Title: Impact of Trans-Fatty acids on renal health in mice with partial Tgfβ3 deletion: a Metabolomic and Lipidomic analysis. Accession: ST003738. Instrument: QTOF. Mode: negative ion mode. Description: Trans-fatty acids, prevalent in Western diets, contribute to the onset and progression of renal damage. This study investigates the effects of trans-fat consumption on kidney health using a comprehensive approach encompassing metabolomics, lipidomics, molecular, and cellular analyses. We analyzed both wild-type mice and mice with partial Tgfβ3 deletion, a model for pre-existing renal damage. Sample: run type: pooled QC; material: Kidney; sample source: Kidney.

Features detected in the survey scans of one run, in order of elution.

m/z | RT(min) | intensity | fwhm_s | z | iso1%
445.254 | 3.91 | 2.0e3 | 10 | - | -
389.209 | 3.91 | 1.8e3 | 10 | - | -
347.221 | 3.91 | 1.7e3 | 8 | - | -
427.229 | 3.91 | 1.5e3 | 9 | - | -
409.191 | 3.91 | 1.4e3 | 10 | - | -
415.135 | 3.91 | 1.0e3 | 6 | - | -
654.392 | 3.91 | 9.3e2 | 9 | - | -
466.166 | 3.93 | 1.5e3 | 9 | - | -
552.367 | 3.95 | 3.0e3 | 20 | 1 | 31
206.988 | 3.96 | 2.8e3 | 7 | - | -
253.920 | 3.96 | 1.6e3 | 472 | - | -
236.950 | 3.96 | 1.0e3 | 25 | - | -
652.093 | 3.98 | 9.0e2 | 11 | 1 | 62
195.913 | 3.98 | 8.9e2 | 84 | - | -
713.285 | 4.01 | 1.3e3 | 16 | - | -
176.979 | 4.01 | 9.4e2 | 132 | - | -
620.334 | 4.03 | 1.7e3 | 10 | - | -
636.351 | 4.05 | 3.4e3 | 18 | - | -
151.896 | 4.05 | 1.4e3 | 62 | - | -
704.338 | 4.05 | 1.0e3 | 19 | - | -
637.353 | 4.10 | 1.2e3 | 20 | - | -
255.942 | 4.10 | 9.6e2 | 104 | - | -
281.968 | 4.10 | 9.3e2 | 113 | - | -
654.367 | 4.11 | 1.5e3 | 28 | - | -
415.219 | 4.11 | 1.0e3 | 11 | - | -
182.955 | 4.11 | 1.0e3 | 23 | - | -
256.934 | 4.11 | 9.9e2 | 55 | - | -
349.243 | 4.15 | 1.0e3 | 13 | - | -
193.030 | 4.15 | 1.0e3 | 26 | - | -
622.338 | 4.15 | 9.8e2 | 27 | - | -
198.966 | 4.16 | 1.7e3 | 320 | - | -
506.325 | 4.21 | 1.7e3 | 11 | 1 | 31
180.900 | 4.23 | 1.2e3 | 45 | - | -
235.926 | 4.25 | 1.6e3 | 54 | - | -
666.076 | 4.26 | 2.3e3 | 94 | - | -
621.359 | 4.26 | 1.2e3 | 17 | 1 | 45
329.249 | 4.28 | 1.1e3 | 7 | - | -
684.055 | 4.30 | 1.4e3 | 95 | - | -
620.355 | 4.31 | 2.7e3 | 15 | - | -
606.377 | 4.31 | 1.6e3 | 12 | 1 | 43
667.078 | 4.33 | 1.3e3 | 103 | - | -
237.020 | 4.33 | 9.0e2 | 58 | - | -
152.901 | 4.38 | 1.0e3 | 122 | - | -
565.263 | 4.38 | 8.9e2 | 12 | - | -
401.164 | 4.40 | 3.6e3 | 12 | 1 | 25
385.190 | 4.40 | 2.5e3 | 12 | 1 | 23
365.210 | 4.40 | 2.5e3 | 11 | - | -
890.291 | 4.40 | 2.5e3 | 12 | 1 | 67
473.283 | 4.40 | 2.3e3 | 17 | 1 | 37
418.166 | 4.40 | 1.5e3 | 8 | - | -
420.260 | 4.40 | 1.4e3 | 16 | - | -
437.232 | 4.40 | 1.1e3 | 12 | - | -
492.186 | 4.40 | 9.6e2 | 15 | - | -
520.198 | 4.40 | 9.4e2 | 13 | - | -
627.441 | 4.40 | 9.0e2 | 6 | - | -
389.213 | 4.41 | 3.6e3 | 10 | 1 | 29
403.228 | 4.41 | 2.7e3 | 10 | 1 | 24
594.217 | 4.41 | 2.3e3 | 13 | 1 | 53
384.162 | 4.41 | 2.1e3 | 11 | - | -
355.159 | 4.41 | 1.8e3 | 9 | - | -
460.213 | 4.41 | 1.8e3 | 12 | - | -
422.153 | 4.41 | 1.7e3 | 8 | - | -
481.206 | 4.41 | 1.7e3 | 9 | - | -
442.168 | 4.41 | 1.4e3 | 9 | 1 | 41
391.135 | 4.41 | 1.4e3 | 10 | - | -
436.132 | 4.41 | 1.4e3 | 9 | - | -
357.171 | 4.41 | 1.3e3 | 10 | - | -
299.259 | 4.41 | 1.3e3 | 16 | - | -
510.159 | 4.41 | 1.2e3 | 8 | - | -
463.231 | 4.41 | 1.1e3 | 13 | - | -
601.442 | 4.41 | 1.0e3 | 4 | - | -
356.164 | 4.41 | 1.0e3 | 8 | - | -
441.192 | 4.41 | 1.0e3 | 10 | - | -
377.229 | 4.41 | 9.9e2 | 8 | - | -
323.221 | 4.43 | 3.2e3 | 9 | 1 | 30
455.206 | 4.43 | 1.3e3 | 10 | - | -
467.191 | 4.43 | 1.1e3 | 9 | - | -
434.295 | 4.43 | 1.0e3 | 10 | - | -
409.272 | 4.45 | 2.2e3 | 25 | 1 | 25
580.362 | 4.45 | 1.4e3 | 14 | - | -
363.213 | 4.45 | 1.3e3 | 9 | - | -
152.995 | 4.46 | 1.4e3 | 60 | - | -
148.901 | 4.46 | 1.2e3 | 281 | - | -
305.249 | 4.50 | 1.4e3 | 9 | - | -
160.893 | 4.50 | 1.3e3 | 165 | - | -
636.384 | 4.50 | 8.9e2 | 16 | - | -
594.378 | 4.53 | 1.7e3 | 15 | - | -
296.991 | 4.53 | 9.2e2 | 38 | - | -
623.217 | 4.56 | 1.5e3 | 36 | - | -
624.223 | 4.56 | 1.0e3 | 57 | - | -
546.281 | 4.58 | 2.3e3 | 52 | - | -
668.074 | 4.60 | 1.3e3 | 82 | - | -
628.104 | 4.60 | 1.1e3 | 87 | - | -
206.988 | 4.61 | 3.0e3 | 15 | - | -
660.000 | 4.61 | 1.4e3 | 87 | 1 | 51
438.271 | 4.63 | 1.1e3 | 54 | - | -
630.377 | 4.65 | 1.1e3 | 26 | - | -
194.924 | 4.65 | 9.7e2 | 48 | - | -
683.057 | 4.66 | 3.2e3 | 90 | - | -
229.011 | 4.66 | 9.7e2 | 137 | - | -
532.302 | 4.66 | 9.0e2 | 12 | - | -
828.112 | 4.68 | 1.1e3 | 79 | - | -
502.224 | 4.70 | 2.8e3 | 9 | 1 | 29
235.926 | 4.70 | 1.4e3 | 19 | - | -
623.109 | 4.70 | 1.3e3 | 85 | - | -
146.957 | 4.70 | 1.2e3 | 11 | - | -
465.318 | 4.71 | 3.7e3 | 14 | - | -
627.104 | 4.71 | 2.6e3 | 90 | - | -
397.228 | 4.71 | 1.4e3 | 54 | - | -
74.991 | 4.71 | 1.1e3 | 38 | - | -
180.918 | 4.73 | 1.6e3 | 71 | - | -
466.327 | 4.73 | 1.3e3 | 20 | - | -
68.996 | 4.75 | 9.7e2 | 53 | - | -
256.934 | 4.75 | 9.0e2 | 35 | - | -
635.059 | 4.78 | 1.3e3 | 67 | - | -
673.027 | 4.80 | 2.5e3 | 99 | - | -
165.939 | 4.81 | 1.4e3 | 56 | - | -
674.025 | 4.83 | 1.8e3 | 97 | - | -
653.103 | 4.85 | 3.7e3 | 101 | 1 | 51
637.121 | 4.85 | 1.1e3 | 111 | - | -
626.105 | 4.86 | 3.1e3 | 84 | - | -
239.905 | 4.86 | 1.5e3 | 201 | - | -
352.869 | 4.86 | 9.2e2 | 13 | - | -
678.063 | 4.88 | 1.8e3 | 83 | - | -
415.227 | 4.91 | 3.3e3 | 11 | 1 | 23
443.223 | 4.91 | 3.0e3 | 11 | 1 | 35
349.237 | 4.91 | 2.3e3 | 13 | 1 | 25
411.206 | 4.91 | 2.0e3 | 11 | - | -
916.306 | 4.91 | 1.5e3 | 9 | 1 | 89
391.224 | 4.91 | 1.4e3 | 11 | - | -
507.221 | 4.91 | 1.2e3 | 11 | - | -
381.174 | 4.91 | 1.2e3 | 13 | - | -
226.027 | 4.91 | 9.6e2 | 51 | - | -
427.179 | 4.93 | 3.6e3 | 10 | 1 | 26
472.177 | 4.93 | 3.3e3 | 10 | 1 | 32
429.244 | 4.93 | 1.8e3 | 10 | - | -
410.177 | 4.93 | 1.4e3 | 10 | - | -
241.058 | 4.93 | 1.4e3 | 93 | - | -
429.186 | 4.93 | 1.3e3 | 12 | - | -
417.151 | 4.93 | 1.2e3 | 12 | - | -
448.169 | 4.93 | 1.1e3 | 9 | - | -
444.180 | 4.93 | 1.0e3 | 10 | - | -
462.149 | 4.93 | 9.8e2 | 10 | - | -
536.176 | 4.93 | 9.1e2 | 11 | - | -
620.232 | 4.95 | 1.8e3 | 12 | 1 | 59
468.183 | 4.95 | 1.3e3 | 9 | - | -
486.228 | 4.95 | 1.1e3 | 10 | - | -
209.928 | 4.95 | 9.5e2 | 79 | - | -
580.226 | 4.95 | 9.0e2 | 9 | - | -
447.271 | 4.98 | 2.1e3 | 10 | - | -
484.163 | 4.98 | 1.6e3 | 10 | - | -
352.856 | 4.98 | 1.5e3 | 42 | - | -
582.378 | 4.98 | 9.8e2 | 25 | - | -
561.302 | 4.98 | 8.9e2 | 9 | - | -
482.166 | 5.00 | 2.1e3 | 10 | - | -
570.209 | 5.00 | 1.9e3 | 9 | 1 | 40
299.259 | 5.00 | 1.3e3 | 10 | - | -
441.204 | 5.06 | 2.0e3 | 7 | - | -
734.033 | 5.08 | 9.4e2 | 98 | - | -
679.065 | 5.11 | 9.7e2 | 99 | - | -
656.394 | 5.15 | 1.4e3 | 15 | - | -
180.900 | 5.15 | 1.0e3 | 8 | - | -
236.951 | 5.16 | 9.4e2 | 32 | - | -
150.914 | 5.16 | 9.3e2 | 23 | - | -
331.265 | 5.21 | 1.6e3 | 9 | - | -
711.125 | 5.25 | 1.8e3 | 94 | 1 | 61
430.048 | 5.25 | 9.9e2 | 256 | - | -
235.926 | 5.28 | 1.7e3 | 23 | - | -
731.047 | 5.31 | 1.4e3 | 120 | - | -
221.025 | 5.31 | 1.0e3 | 132 | - | -
713.130 | 5.31 | 9.6e2 | 199 | - | -
741.079 | 5.33 | 1.2e3 | 104 | - | -
281.967 | 5.35 | 9.1e2 | 7 | - | -
742.074 | 5.36 | 9.2e2 | 82 | - | -
733.044 | 5.38 | 9.3e2 | 132 | - | -
248.080 | 5.40 | 1.1e3 | 43 | - | -
270.971 | 5.45 | 2.7e3 | 379 | - | -
726.093 | 5.45 | 1.6e3 | 126 | - | -
256.954 | 5.51 | 1.5e3 | 396 | - | -
242.979 | 5.51 | 9.1e2 | 56 | - | -
325.275 | 5.53 | 2.2e3 | 9 | - | -
118.940 | 5.53 | 9.1e2 | 50 | - | -
730.047 | 5.55 | 2.2e3 | 116 | - | -
224.965 | 5.61 | 3.6e3 | 382 | - | -
685.126 | 5.63 | 1.4e3 | 110 | - | -
732.045 | 5.63 | 1.4e3 | 120 | - | -
226.966 | 5.63 | 1.1e3 | 24 | - | -
668.067 | 5.63 | 9.2e2 | 10 | - | -
150.980 | 5.63 | 9.0e2 | 37 | - | -
550.282 | 5.65 | 1.7e3 | 13 | 1 | 37
601.279 | 5.65 | 9.1e2 | 14 | - | -
248.965 | 5.66 | 1.2e3 | 78 | - | -
164.929 | 5.73 | 1.5e3 | 242 | - | -
230.956 | 5.73 | 9.9e2 | 150 | - | -
143.898 | 5.75 | 1.0e3 | 631 | - | -
872.528 | 5.76 | 1.2e3 | 39 | - | -
866.576 | 5.76 | 9.2e2 | 59 | - | -
146.962 | 5.78 | 1.2e3 | 10 | - | -
181.927 | 5.80 | 1.3e3 | 55 | - | -
94.918 | 5.81 | 9.2e2 | 76 | - | -
191.953 | 5.83 | 1.6e3 | 487 | - | -
195.913 | 5.83 | 9.6e2 | 112 | - | -
180.917 | 5.93 | 1.6e3 | 68 | - | -
596.393 | 5.93 | 1.2e3 | 28 | 1 | 48
180.900 | 5.96 | 1.3e3 | 56 | - | -
292.985 | 5.96 | 8.8e2 | 11 | - | -
356.030 | 5.98 | 2.5e3 | 80 | - | -
244.973 | 6.00 | 1.6e3 | 166 | - | -
352.859 | 6.01 | 1.5e3 | 122 | - | -
78.959 | 6.05 | 9.0e2 | 21 | - | -
301.932 | 6.06 | 1.1e3 | 61 | - | -
467.317 | 6.06 | 1.1e3 | 14 | - | -
898.543 | 6.06 | 9.5e2 | 130 | - | -
830.517 | 6.06 | 9.2e2 | 86 | - | -
248.964 | 6.10 | 1.2e3 | 57 | - | -
331.027 | 6.11 | 9.1e2 | 85 | - | -
239.904 | 6.16 | 1.5e3 | 75 | - | -
176.979 | 6.18 | 9.6e2 | 93 | - | -
201.895 | 6.20 | 9.1e2 | 115 | - | -
474.193 | 6.26 | 3.8e3 | 12 | 1 | 24
383.190 | 6.26 | 1.4e3 | 8 | - | -
446.197 | 6.26 | 1.1e3 | 8 | - | -
384.194 | 6.26 | 1.1e3 | 7 | - | -
445.239 | 6.28 | 3.7e3 | 10 | 1 | 29
429.195 | 6.28 | 3.1e3 | 12 | 1 | 26
412.192 | 6.28 | 2.2e3 | 10 | 1 | 39
431.260 | 6.28 | 2.0e3 | 11 | - | -
450.184 | 6.28 | 1.4e3 | 11 | - | -
470.197 | 6.28 | 1.3e3 | 12 | - | -
419.167 | 6.28 | 1.2e3 | 11 | - | -
397.237 | 6.28 | 1.0e3 | 5 | - | -
454.135 | 6.28 | 9.2e2 | 9 | - | -
405.261 | 6.28 | 9.1e2 | 10 | - | -
417.243 | 6.30 | 2.4e3 | 15 | 1 | 24
351.252 | 6.30 | 2.4e3 | 13 | 1 | 34
413.221 | 6.30 | 2.1e3 | 14 | - | -
160.990 | 6.30 | 1.4e3 | 338 | - | -
393.240 | 6.30 | 1.3e3 | 10 | - | -
509.237 | 6.30 | 1.1e3 | 10 | - | -
385.201 | 6.30 | 9.7e2 | 10 | - | -
479.321 | 6.31 | 1.9e3 | 13 | 1 | 45
622.248 | 6.31 | 1.9e3 | 12 | - | -
464.163 | 6.31 | 1.1e3 | 12 | - | -
299.027 | 6.33 | 1.3e3 | 131 | - | -
196.970 | 6.33 | 1.2e3 | 252 | - | -
158.893 | 6.41 | 9.4e2 | 29 | - | -
188.949 | 6.41 | 9.1e2 | 13 | - | -
842.516 | 6.41 | 9.0e2 | 99 | - | -
327.185 | 6.43 | 1.1e3 | 71 | - | -
281.968 | 6.50 | 9.2e2 | 26 | - | -
152.901 | 6.51 | 9.6e2 | 56 | - | -
140.900 | 6.53 | 8.9e2 | 47 | - | -
376.950 | 6.55 | 9.7e2 | 23 | - | -
218.869 | 6.55 | 8.9e2 | 105 | - | -
180.988 | 6.56 | 3.5e3 | 231 | - | -
742.080 | 6.63 | 1.3e3 | 41 | - | -
292.983 | 6.70 | 9.9e2 | 70 | - | -
328.956 | 6.71 | 3.1e3 | 181 | - | -
460.000 | 6.73 | 1.3e3 | 12 | - | -
299.030 | 6.75 | 1.1e3 | 33 | - | -
128.933 | 6.80 | 9.3e2 | 67 | - | -
420.844 | 6.81 | 1.1e3 | 141 | - | -
393.172 | 6.81 | 9.2e2 | 276 | - | -
185.884 | 6.83 | 1.1e3 | 77 | - | -
243.889 | 6.83 | 1.0e3 | 207 | - | -
697.128 | 6.86 | 1.1e3 | 124 | - | -
698.129 | 6.86 | 9.1e2 | 110 | - | -
735.020 | 6.88 | 1.2e3 | 129 | - | -
737.016 | 6.91 | 1.1e3 | 119 | - | -
314.079 | 6.91 | 1.0e3 | 102 | - | -
740.093 | 6.93 | 2.5e3 | 130 | - | -
180.914 | 6.95 | 1.1e3 | 16 | - | -
757.075 | 6.98 | 3.4e3 | 136 | 1 | 55
180.918 | 6.98 | 1.3e3 | 52 | - | -
701.122 | 7.00 | 2.4e3 | 124 | - | -
752.082 | 7.00 | 1.4e3 | 109 | - | -
729.118 | 7.00 | 1.0e3 | 130 | - | -
738.015 | 7.01 | 9.2e2 | 150 | 1 | 49
180.900 | 7.03 | 1.1e3 | 40 | - | -
295.995 | 7.03 | 9.7e2 | 22 | - | -
749.044 | 7.08 | 1.0e3 | 131 | - | -
832.533 | 7.10 | 2.0e3 | 36 | - | -
700.124 | 7.11 | 3.1e3 | 121 | - | -
728.120 | 7.11 | 2.1e3 | 121 | - | -
834.548 | 7.11 | 1.7e3 | 34 | 1 | 47
217.861 | 7.13 | 1.4e3 | 56 | - | -
225.917 | 7.13 | 1.1e3 | 186 | - | -
808.056 | 7.13 | 1.1e3 | 146 | - | -
92.024 | 7.15 | 1.0e3 | 138 | - | -
748.043 | 7.18 | 2.2e3 | 149 | - | -
709.078 | 7.20 | 1.4e3 | 113 | - | -
822.065 | 7.23 | 9.6e2 | 107 | - | -
147.965 | 7.25 | 1.8e3 | 186 | - | -
702.122 | 7.25 | 1.3e3 | 98 | - | -
833.536 | 7.25 | 9.4e2 | 41 | - | -
741.095 | 7.28 | 1.7e3 | 116 | - | -
239.905 | 7.30 | 1.4e3 | 231 | - | -
74.991 | 7.30 | 1.3e3 | 113 | - | -
759.075 | 7.30 | 9.5e2 | 115 | - | -
710.078 | 7.30 | 9.1e2 | 122 | - | -
747.045 | 7.40 | 3.7e3 | 137 | - | -
828.537 | 7.40 | 1.3e3 | 67 | - | -
812.508 | 7.43 | 1.9e3 | 39 | - | -
814.523 | 7.45 | 1.5e3 | 76 | 1 | 52
97.932 | 7.48 | 9.6e2 | 111 | - | -
376.951 | 7.50 | 9.9e2 | 148 | - | -
236.950 | 7.51 | 9.9e2 | 97 | - | -
146.958 | 7.55 | 1.4e3 | 14 | - | -
816.536 | 7.55 | 9.1e2 | 77 | - | -
734.020 | 7.56 | 1.8e3 | 145 | - | -
130.944 | 7.58 | 9.8e2 | 22 | - | -
800.112 | 7.61 | 1.7e3 | 135 | - | -
299.028 | 7.65 | 1.2e3 | 73 | - | -
194.924 | 7.68 | 1.3e3 | 23 | - | -
760.144 | 7.70 | 1.3e3 | 115 | - | -
180.917 | 7.70 | 1.3e3 | 43 | - | -
180.900 | 7.70 | 1.2e3 | 43 | - | -
813.511 | 7.70 | 1.0e3 | 41 | - | -
218.984 | 7.73 | 1.1e3 | 79 | - | -
363.928 | 7.73 | 9.8e2 | 126 | - | -
753.083 | 7.73 | 9.6e2 | 129 | - | -
805.068 | 7.75 | 1.9e3 | 159 | - | -
900.571 | 7.75 | 9.1e2 | 10 | - | -
736.016 | 7.76 | 1.8e3 | 142 | - | -
117.930 | 7.76 | 1.5e3 | 26 | - | -
756.482 | 7.80 | 1.2e3 | 18 | - | -
770.498 | 7.85 | 1.3e3 | 25 | 1 | 53
283.008 | 7.86 | 9.2e2 | 90 | - | -
736.518 | 7.88 | 2.1e3 | 14 | 1 | 50
882.548 | 7.88 | 1.4e3 | 87 | 1 | 69
194.924 | 7.90 | 9.0e2 | 10 | - | -
742.088 | 7.91 | 1.4e3 | 94 | - | -
802.107 | 7.91 | 1.2e3 | 137 | - | -
579.390 | 7.96 | 1.7e3 | 14 | 1 | 50
786.145 | 7.98 | 1.5e3 | 138 | - | -
796.035 | 7.98 | 1.1e3 | 159 | - | -
900.584 | 8.00 | 9.9e2 | 51 | - | -
858.546 | 8.01 | 1.4e3 | 75 | - | -
826.524 | 8.01 | 1.0e3 | 39 | - | -
860.560 | 8.01 | 9.4e2 | 82 | - | -
374.955 | 8.03 | 2.1e3 | 147 | - | -
802.520 | 8.03 | 9.8e2 | 36 | 1 | 67
292.984 | 8.06 | 8.9e2 | 98 | - | -
759.144 | 8.08 | 1.6e3 | 133 | - | -
807.065 | 8.08 | 1.3e3 | 149 | - | -
193.030 | 8.08 | 9.9e2 | 256 | - | -
331.027 | 8.08 | 9.3e2 | 129 | - | -
244.972 | 8.13 | 1.3e3 | 10 | - | -
255.942 | 8.13 | 1.0e3 | 78 | - | -
248.080 | 8.15 | 9.3e2 | 33 | - | -
340.985 | 8.15 | 9.1e2 | 97 | - | -
804.067 | 8.16 | 2.9e3 | 154 | - | -
806.065 | 8.16 | 2.2e3 | 141 | - | -
948.485 | 8.18 | 9.3e2 | 23 | - | -
836.551 | 8.20 | 1.0e3 | 16 | - | -
835.554 | 8.20 | 8.9e2 | 14 | - | -
180.917 | 8.25 | 1.3e3 | 29 | - | -
114.933 | 8.25 | 8.9e2 | 8 | - | -
206.988 | 8.28 | 2.5e3 | 10 | - | -
236.952 | 8.31 | 9.4e2 | 17 | - | -
758.498 | 8.33 | 1.9e3 | 16 | - | -
282.011 | 8.36 | 1.5e3 | 181 | - | -
785.144 | 8.38 | 2.3e3 | 137 | - | -
790.087 | 8.40 | 1.1e3 | 137 | - | -
830.553 | 8.41 | 1.3e3 | 68 | 1 | 63
796.513 | 8.45 | 1.8e3 | 30 | 1 | 51
801.113 | 8.46 | 1.2e3 | 131 | - | -
146.960 | 8.46 | 1.2e3 | 18 | - | -
160.842 | 8.46 | 1.1e3 | 342 | - | -
792.084 | 8.48 | 1.0e3 | 127 | - | -
794.038 | 8.51 | 1.1e3 | 141 | - | -
180.899 | 8.53 | 1.1e3 | 34 | - | -
884.562 | 8.53 | 1.1e3 | 107 | - | -
244.973 | 8.55 | 9.8e2 | 24 | - | -
266.151 | 8.56 | 1.2e3 | 100 | - | -
352.862 | 8.58 | 1.4e3 | 11 | - | -
118.940 | 8.58 | 1.0e3 | 26 | - | -
218.984 | 8.58 | 9.9e2 | 282 | - | -
980.993 | 8.60 | 9.0e2 | 12 | 2 | 88
958.498 | 8.61 | 1.2e3 | 11 | 2 | 67
787.143 | 8.63 | 1.3e3 | 140 | - | -
352.859 | 8.66 | 1.6e3 | 93 | - | -
159.894 | 8.66 | 1.1e3 | 201 | - | -
176.952 | 8.66 | 9.2e2 | 26 | - | -
521.992 | 8.71 | 1.9e3 | 185 | - | -
375.951 | 8.73 | 3.3e3 | 152 | - | -
199.900 | 8.75 | 1.7e3 | 541 | - | -
402.976 | 8.75 | 1.1e3 | 81 | - | -
162.839 | 8.78 | 9.1e2 | 228 | - | -
256.934 | 8.86 | 1.4e3 | 152 | - | -
812.510 | 8.88 | 1.5e3 | 17 | - | -
522.992 | 8.88 | 9.2e2 | 170 | - | -
330.953 | 8.90 | 1.7e3 | 147 | - | -
291.885 | 8.90 | 8.9e2 | 10 | - | -
956.983 | 8.93 | 3.0e3 | 14 | 2 | 64
957.979 | 8.98 | 2.2e3 | 19 | - | -
798.527 | 8.98 | 1.1e3 | 32 | 1 | 54
299.936 | 9.00 | 2.6e3 | 263 | - | -
917.538 | 9.00 | 9.2e2 | 22 | 1 | 59
770.498 | 9.00 | 9.0e2 | 34 | 1 | 52
